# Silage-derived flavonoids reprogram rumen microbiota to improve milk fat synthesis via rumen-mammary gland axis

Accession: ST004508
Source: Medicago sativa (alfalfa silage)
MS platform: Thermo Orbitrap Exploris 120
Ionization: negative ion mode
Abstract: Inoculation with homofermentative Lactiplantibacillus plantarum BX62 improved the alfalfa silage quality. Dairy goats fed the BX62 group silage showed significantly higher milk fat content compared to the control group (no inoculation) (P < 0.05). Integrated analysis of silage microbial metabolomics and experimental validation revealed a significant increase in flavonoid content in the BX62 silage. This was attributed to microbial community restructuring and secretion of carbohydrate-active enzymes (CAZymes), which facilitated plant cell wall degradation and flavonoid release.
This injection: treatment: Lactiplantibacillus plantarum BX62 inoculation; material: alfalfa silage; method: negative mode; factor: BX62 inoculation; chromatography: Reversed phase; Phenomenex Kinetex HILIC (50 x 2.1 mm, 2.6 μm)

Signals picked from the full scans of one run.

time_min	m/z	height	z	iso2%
5.37	847.5570	1.7e6	1	-
5.37	569.4773	1.4e6	-	-
5.37	793.5089	1.3e6	1	-
5.38	839.4939	5.5e6	-	-
5.38	563.5028	2.8e6	1	-
5.38	381.1721	1.6e6	-	-
5.38	317.1384	1.0e6	-	-
5.38	317.2239	5.3e6	1	33
5.38	321.2092	1.8e6	1	-
5.38	588.4739	1.2e6	1	-
5.38	372.1535	9.8e5	-	-
5.39	297.2422	3.2e6	1	-
5.39	393.2762	3.1e6	1	34
5.39	647.4425	2.7e6	1	32
5.39	401.1987	1.2e6	-	-
5.39	391.2508	1.1e6	-	-
5.40	612.4745	2.1e6	1	35
5.40	594.4636	1.6e6	-	-
5.40	499.3543	1.2e6	1	-
5.41	307.2629	1.5e6	1	-
5.41	459.3463	1.3e6	1	-
5.41	583.4120	1.3e6	1	33
5.41	495.3231	1.1e6	1	35
5.42	629.2831	1.5e6	1	-
5.42	599.5241	1.9e6	1	-
5.43	363.2656	5.4e6	1	39
5.43	390.2847	2.2e6	1	-
5.43	326.2687	1.0e6	-	-
5.45	609.4277	1.6e6	-	-
5.45	366.2998	9.9e5	-	-
5.46	513.2350	1.5e6	1	-
5.46	636.4455	1.2e6	1	-
5.46	590.4903	2.2e6	1	37
5.46	417.2955	2.1e6	1	-
5.46	369.2744	1.4e6	1	-
5.46	547.2559	1.3e6	1	-
5.46	617.5092	1.2e6	1	-
5.47	354.2998	4.9e6	1	-
5.47	390.2759	3.1e6	1	36
5.47	630.4850	2.8e6	-	-
